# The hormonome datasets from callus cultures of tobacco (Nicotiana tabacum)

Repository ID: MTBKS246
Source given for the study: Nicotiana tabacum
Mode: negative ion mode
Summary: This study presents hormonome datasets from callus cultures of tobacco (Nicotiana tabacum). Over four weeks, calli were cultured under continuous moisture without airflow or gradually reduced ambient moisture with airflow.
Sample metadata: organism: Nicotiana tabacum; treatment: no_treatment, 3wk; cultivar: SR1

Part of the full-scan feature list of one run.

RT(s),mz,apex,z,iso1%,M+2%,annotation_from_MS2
417,289.104,4.0e3,-,-,-,
420,291.182,4.4e4,-,-,-,
420,289.112,1.8e3,-,-,-,
421,291.072,4.1e3,-,-,-,
423,289.075,3.4e4,-,-,-,
424,290.988,1.5e3,-,-,-,
426,291.135,2.1e5,-,-,-,
426,289.092,4.2e4,-,-,-,
427,291.145,9.9e4,-,-,-,
428,291.099,6.7e4,-,-,-,
429,291.091,1.5e5,-,-,-,
430,289.166,2.3e5,-,-,-,
431,291.028,3.2e4,-,-,-,
433,291.009,2.5e3,-,-,-,
433,289.012,1.2e4,-,-,-,
433,291.045,1.3e3,-,-,-,
435,289.130,2.7e5,-,-,-,
437,291.099,6.2e4,-,-,-,
438,289.103,7.9e3,-,-,-,
438,289.062,2.6e4,-,-,-,
439,291.181,6.0e3,-,-,-,
440,289.083,7.0e4,-,-,-,
441,291.128,1.0e4,-,-,-,
442,289.120,1.3e5,-,-,-,
442,291.160,2.1e3,-,-,-,
443,289.093,1.1e5,-,-,-,
444,291.073,4.6e3,-,-,-,
445,289.036,2.2e3,-,-,-,
446,291.051,1.0e4,-,-,-,
447,289.166,3.2e5,-,-,-,
448,289.129,2.6e5,-,-,-,
448,291.091,1.9e5,-,-,-,
451,137.052,8.1e3,-,-,-,
452,140.986,3.6e4,-,-,-,
453,141.017,3.8e4,-,-,-,
453,141.056,2.5e4,-,-,-,
453,141.092,1.3e4,-,-,-,
453,137.019,1.1e3,-,-,-,
455,140.994,8.2e2,-,-,-,
455,137.036,3.2e3,-,-,-,
459,137.021,3.2e4,-,-,-,
460,140.986,3.4e4,-,-,-,
461,140.983,1.0e3,-,-,-,
463,141.019,1.8e4,-,-,-,
465,141.050,1.9e4,-,-,-,
467,137.097,1.3e3,-,-,-,
468,140.986,3.3e4,-,-,-,
468,141.050,3.1e4,-,-,-,
468,137.020,3.4e3,-,-,-,
468,137.036,3.3e3,-,-,-,
470,140.986,3.4e4,-,-,-,
471,137.031,7.5e2,-,-,-,
471,137.004,1.9e3,-,-,-,
472,141.092,1.3e4,-,-,-,
473,137.061,1.7e4,-,-,-,
476,136.974,1.9e3,-,-,-,
477,137.019,2.0e3,-,-,-,
478,137.024,3.5e5,-,-,-,
479,141.060,9.9e2,-,-,-,
479,141.040,9.3e2,-,-,-,
481,141.050,1.1e6,-,-,-,
484,137.005,3.5e3,-,-,-,
485,137.024,2.9e6,-,-,-,
487,137.032,6.6e3,-,-,-,
489,137.008,4.8e3,-,-,-,
489,137.004,3.2e3,-,-,-,
489,137.015,2.4e3,-,-,-,
489,141.067,5.0e2,-,-,-,
492,140.986,3.5e4,-,-,-,
493,136.991,2.0e3,-,-,-,
494,140.986,4.1e4,-,-,-,
494,137.039,6.5e2,-,-,-,
496,137.097,4.9e3,-,-,-,
499,141.092,1.1e4,-,-,-,
500,137.019,1.3e3,-,-,-,
502,141.056,3.2e4,-,-,-,
503,137.036,2.9e3,-,-,-,
503,140.986,3.8e4,-,-,-,
507,137.019,1.2e3,-,-,-,
507,137.052,2.0e3,-,-,-,
509,137.049,2.4e3,-,-,-,
510,140.994,5.4e2,-,-,-,
511,137.036,3.4e3,-,-,-,
513,137.097,1.8e3,-,-,-,
514,140.986,3.6e4,-,-,-,
514,141.056,9.1e3,-,-,-,
516,136.991,1.6e3,-,-,-,
516,137.044,1.5e3,-,-,-,
516,140.986,4.1e4,-,-,-,
516,141.056,9.6e3,-,-,-,
516,137.019,1.1e3,-,-,-,
517,141.092,1.7e4,-,-,-,
519,140.994,6.7e2,-,-,-,
519,136.999,1.3e3,-,-,-,
519,136.991,2.2e3,-,-,-,
521,141.056,1.0e4,-,-,-,
521,141.050,7.1e3,-,-,-,
524,347.089,9.9e4,-,-,-,
524,349.114,3.9e4,-,-,-,
526,347.147,1.3e4,-,-,-,
527,348.999,2.2e3,-,-,-,
529,347.070,1.3e3,-,-,-,
529,349.187,4.2e5,-,-,-,
531,349.014,6.7e3,-,-,-,
532,347.102,1.7e5,-,-,-,
533,349.151,8.7e5,-,-,-,
533,347.172,7.6e5,-,-,-,
538,349.105,3.2e4,-,-,-,
538,347.126,1.8e5,-,-,-,
540,347.102,1.9e5,-,-,-,
541,349.186,3.1e5,-,-,-,
543,349.163,2.4e6,-,-,-,
544,347.162,7.1e4,-,-,-,
547,349.025,3.1e3,-,-,-,
548,347.135,6.4e4,-,-,-,
549,347.115,5.2e4,-,-,-,
550,346.995,8.6e4,-,-,-,
551,349.178,6.3e3,-,-,-,
552,347.090,2.1e4,-,-,-,
553,349.094,3.6e6,-,-,-,
556,347.106,8.0e3,-,-,-,
558,349.177,1.2e4,-,-,-,
558,347.172,3.9e5,-,-,-,
560,349.162,4.7e3,-,-,-,
560,349.224,1.9e3,-,-,-,
564,349.131,1.5e5,-,-,-,
564,347.126,5.9e6,-,-,-,
569,347.115,4.1e5,-,-,-,
569,349.057,4.2e3,-,-,-,
569,349.162,2.1e3,-,-,-,
572,179.108,2.7e3,-,-,-,
574,178.994,3.3e3,-,-,-,
578,179.088,2.2e4,-,-,-,
580,179.065,1.5e3,-,-,-,
583,179.119,1.6e4,-,-,-,
583,174.049,1.7e3,-,-,-,
585,179.027,6.4e2,-,-,-,
588,179.002,1.2e3,-,-,-,
590,174.085,8.8e4,-,-,-,
591,178.978,4.7e4,-,-,-,
592,174.122,4.4e3,-,-,-,
594,179.014,5.2e4,-,-,-,
597,174.097,8.3e2,-,-,-,
598,179.046,1.8e3,-,-,-,
599,179.056,7.2e3,-,-,-,
600,179.108,1.9e3,-,-,-,
602,178.999,5.7e3,-,-,-,
602,179.026,1.1e3,-,-,-,
605,179.035,2.2e5,-,-,-,
605,174.041,2.3e3,-,-,-,
606,174.122,7.3e2,-,-,-,
607,179.048,5.8e4,-,-,-,
610,178.994,4.1e3,-,-,-,
610,179.083,1.4e3,-,-,-,
611,179.019,9.0e2,-,-,-,
612,179.010,1.0e4,-,-,-,
612,179.002,7.2e3,-,-,-,
617,179.119,1.3e4,-,-,-,
618,174.097,1.7e3,-,-,-,
623,173.987,4.4e3,-,-,-,
624,174.122,6.3e3,-,-,-,
625,179.002,1.4e3,-,-,-,
627,179.072,4.6e4,-,-,-,
633,174.028,2.4e3,-,-,-,
635,179.088,4.8e5,-,-,-,
638,174.085,4.8e4,-,-,-,
642,174.110,1.5e3,-,-,-,
644,174.056,2.9e4,-,-,-,
646,179.108,2.7e3,-,-,-,
658,179.063,1.5e3,-,-,-,
659,174.110,1.4e3,-,-,-,
663,174.056,1.2e4,-,-,-,C10H8NO2-
664,179.063,2.5e3,-,-,-,
665,174.020,3.4e3,-,-,-,
666,179.060,1.5e3,-,-,-,
666,174.085,2.4e4,-,-,-,
669,179.046,2.2e3,-,-,-,
670,179.014,2.1e4,-,-,-,
671,174.077,4.2e3,-,-,-,
671,178.978,2.8e4,-,-,-,
673,179.071,4.2e5,-,-,-,
678,174.122,1.7e4,-,-,-,
679,179.026,1.2e3,-,-,-,
681,179.027,4.0e3,-,-,-,
682,174.077,8.5e2,-,-,-,
683,179.035,8.2e5,-,-,-,
686,179.028,3.1e3,-,-,-,
688,179.056,5.9e3,-,-,-,
691,269.077,1.5e5,-,-,-,
694,269.103,7.1e4,-,-,-,
696,269.140,9.9e4,-,-,-,
697,263.056,1.6e4,-,-,-,
699,269.249,1.5e3,-,-,-,
700,263.129,5.6e3,-,-,-,
701,263.140,1.8e3,-,-,-,
701,269.049,3.5e3,-,-,-,
703,263.092,3.0e4,-,-,-,
703,263.104,4.4e3,-,-,-,
704,269.088,5.2e3,-,-,-,
704,269.115,1.8e3,-,-,-,
705,263.112,4.6e3,-,-,-,
706,263.069,2.6e3,-,-,-,
707,269.005,1.0e3,-,-,-,
707,263.140,1.7e3,-,-,-,
708,269.059,2.2e3,-,-,-,
708,263.042,2.0e3,-,-,-,
708,269.151,1.9e3,-,-,-,
709,269.076,5.0e3,-,-,-,
710,269.151,2.4e3,-,-,-,
710,269.249,1.9e3,-,-,-,
714,263.038,7.2e3,-,-,-,
717,269.140,2.3e5,-,-,-,
719,269.049,2.7e3,-,-,-,
719,263.112,5.0e3,-,-,-,
720,263.056,8.8e3,-,-,-,
720,263.141,1.1e3,-,-,-,
721,269.077,1.4e5,-,-,-,
723,269.167,6.4e3,-,-,-,
724,263.150,1.5e4,-,-,-,
724,263.041,2.0e3,-,-,-,
724,269.114,9.4e2,-,-,-,
725,263.069,1.9e3,-,-,-,
727,269.093,2.6e4,-,-,-,
729,263.129,1.7e5,-,-,-,
732,269.103,2.4e5,-,-,-,
732,263.093,2.4e4,-,-,-,
732,263.036,3.2e3,-,-,-,
734,269.067,2.3e3,-,-,-,
736,262.976,2.3e3,-,-,-,
737,269.176,1.9e4,-,-,-,
738,269.124,3.1e3,-,-,-,
738,263.069,1.3e3,-,-,-,
740,269.249,1.6e3,-,-,-,
740,263.150,1.0e6,-,-,-,
741,269.140,2.4e5,-,-,-,
743,269.093,5.6e4,-,-,-,
744,263.035,2.0e3,-,-,-,
745,263.104,6.5e3,-,-,-,
745,269.158,5.0e3,-,-,-,
746,263.041,1.7e3,-,-,-,
747,269.067,2.7e3,-,-,-,
747,263.069,1.6e3,-,-,-,
747,268.981,1.1e3,-,-,-,
748,263.140,1.9e3,-,-,-,
749,269.150,1.1e4,-,-,-,
752,269.059,1.7e3,-,-,-,
753,263.035,2.3e3,-,-,-,
753,269.115,2.4e3,-,-,-,
753,263.069,1.8e3,-,-,-,
756,269.159,1.8e3,-,-,-,
756,269.249,1.3e3,-,-,-,
756,263.093,4.9e4,-,-,-,
759,269.078,3.3e3,-,-,-,
759,263.077,5.8e4,-,-,-,
759,269.249,1.4e3,-,-,-,
762,263.069,4.7e3,-,-,-,
762,269.150,6.6e3,-,-,-,
762,269.067,3.1e3,-,-,-,
763,269.059,2.2e3,-,-,-,
765,269.103,6.0e4,-,-,-,
765,263.140,1.3e3,-,-,-,
766,263.069,1.2e3,-,-,-,
772,269.005,1.5e3,-,-,-,
773,269.212,5.9e3,-,-,-,
773,263.129,4.3e4,-,-,-,
774,269.176,1.8e4,-,-,-,
776,263.077,5.1e4,-,-,-,
777,269.130,7.7e4,-,-,-,
778,269.103,4.8e4,-,-,-,
778,263.165,1.9e4,-,-,-,
780,263.035,1.6e3,-,-,-,
781,262.976,1.2e3,-,-,-,
781,269.140,2.1e5,-,-,-,
783,263.069,2.5e3,-,-,-,
784,269.166,1.1e6,-,-,-,
786,269.175,1.8e4,-,-,-,
787,269.067,2.6e3,-,-,-,
787,263.129,3.1e6,-,-,-,
788,269.078,1.9e3,-,-,-,
789,263.148,4.3e3,-,-,-,
789,263.025,3.9e3,-,-,-,
789,269.025,3.6e3,-,-,-,
791,269.140,2.4e5,-,-,-,
793,263.106,7.5e3,-,-,-,
793,263.165,2.5e3,-,-,-,
795,263.035,2.8e3,-,-,-,
795,269.058,1.6e3,-,-,-,
798,268.999,4.8e4,-,-,-,
799,269.103,3.8e4,-,-,-,
801,269.006,1.3e3,-,-,-,
802,269.123,1.5e3,-,-,-,
802,269.077,1.5e3,-,-,-,
802,269.115,1.1e4,-,-,-,
803,269.159,1.2e4,-,-,-,
805,269.176,2.9e4,-,-,-,
807,263.069,1.5e3,-,-,-,
809,269.006,1.3e3,-,-,-,
810,269.249,1.2e3,-,-,-,
812,268.999,2.2e4,-,-,-,
813,269.249,1.4e3,-,-,-,
814,269.159,9.8e3,-,-,-,
815,269.082,3.5e3,-,-,-,
815,269.067,2.4e3,-,-,-,
816,263.056,4.2e3,-,-,-,
816,263.100,1.2e3,-,-,-,
821,262.976,9.7e2,-,-,-,
821,269.115,1.3e4,-,-,-,
821,263.105,5.5e3,-,-,-,
821,263.069,2.7e3,-,-,-,
823,269.067,1.9e3,-,-,-,
824,269.249,1.6e3,-,-,-,
824,269.006,1.4e3,-,-,-,
824,263.077,8.9e4,-,-,-,
826,263.096,5.7e4,-,-,-,
826,269.151,2.6e3,-,-,-,
830,263.069,1.5e3,-,-,-,
831,269.082,2.3e4,-,-,-,
831,263.140,1.6e3,-,-,-,
835,269.123,3.1e3,-,-,-,
838,263.095,3.3e4,-,-,-,
838,263.150,1.6e4,-,-,-,
839,269.140,1.4e6,-,-,-,
841,263.106,6.2e3,-,-,-,
841,269.082,1.6e3,-,-,-,
843,263.035,1.6e3,-,-,-,
844,268.999,9.7e3,-,-,-,
845,262.935,7.8e2,-,-,-,
846,269.006,1.4e3,-,-,-,
847,269.082,2.1e3,-,-,-,
848,263.070,1.2e3,-,-,-,
852,263.069,1.3e3,-,-,-,
855,263.035,1.7e3,-,-,-,
857,269.176,9.3e4,-,-,-,
857,263.041,2.5e3,-,-,-,
858,269.129,1.5e3,-,-,-,
860,269.249,1.2e3,-,-,-,
861,269.082,2.1e3,-,-,-,
862,269.017,1.6e3,-,-,-,
863,269.082,1.0e3,-,-,-,
865,263.006,1.8e4,-,-,-,
866,269.088,1.1e4,-,-,-,
867,269.077,2.2e3,-,-,-,
870,269.067,1.7e3,-,-,-,
872,209.101,9.0e2,-,-,-,
873,214.051,1.1e3,-,-,-,
873,209.155,9.9e2,-,-,-,
874,214.063,1.5e3,-,-,-,
874,214.153,1.1e3,-,-,-,
874,209.057,1.7e3,-,-,-,
875,209.101,1.1e3,-,-,-,
877,214.117,1.2e5,-,-,-,
878,214.003,2.3e3,-,-,-,
879,214.072,1.7e3,-,-,-,
879,214.133,1.4e3,-,-,-,
880,209.013,1.2e3,-,-,-,
882,214.145,3.6e5,-,-,-,
882,209.082,4.1e4,-,-,-,
883,214.088,2.8e3,-,-,-,
884,209.072,8.6e2,-,-,-,
886,209.067,1.1e4,-,-,-,
888,214.080,1.1e3,-,-,-,
888,209.030,6.4e2,-,-,-,
890,214.063,1.6e3,-,-,-,
891,214.003,1.4e3,-,-,-,
891,214.150,3.6e3,-,-,-,
892,209.155,1.8e3,-,-,-,
892,209.013,1.7e3,-,-,-,
894,214.072,8.4e2,-,-,-,
894,209.102,1.6e4,-,-,-,
896,209.061,1.9e3,-,-,-,
896,214.109,1.2e4,-,-,-,
897,208.940,2.2e3,-,-,-,
898,209.005,5.8e3,-,-,-,
899,214.051,6.4e2,-,-,-,
900,214.063,1.4e3,-,-,-,
900,209.009,4.0e3,-,-,-,
900,214.072,7.8e2,-,-,-,
903,208.985,1.8e3,-,-,-,
903,214.081,8.7e2,-,-,-,
905,214.003,2.1e3,-,-,-,
905,209.082,3.4e4,-,-,-,
906,214.063,1.2e3,-,-,-,
909,209.014,1.4e3,-,-,-,
911,214.149,1.8e6,-,-,-,
914,209.119,3.4e5,-,-,-,
916,209.057,1.5e3,-,-,-,
916,214.072,1.4e3,-,-,-,
919,209.013,1.6e3,-,-,-,
920,214.146,7.6e3,-,-,-,
920,214.081,1.2e3,-,-,-,
921,214.063,1.7e3,-,-,-,
921,209.155,2.9e3,-,-,-,
922,209.046,8.2e3,-,-,-,
924,214.088,8.0e4,-,-,-,
926,214.150,6.2e4,-,-,-,
929,214.015,5.5e2,-,-,-,
930,209.057,1.5e3,-,-,-,
930,214.072,9.6e2,-,-,-,
930,214.080,7.3e2,-,-,-,
931,209.020,8.0e2,-,-,-,
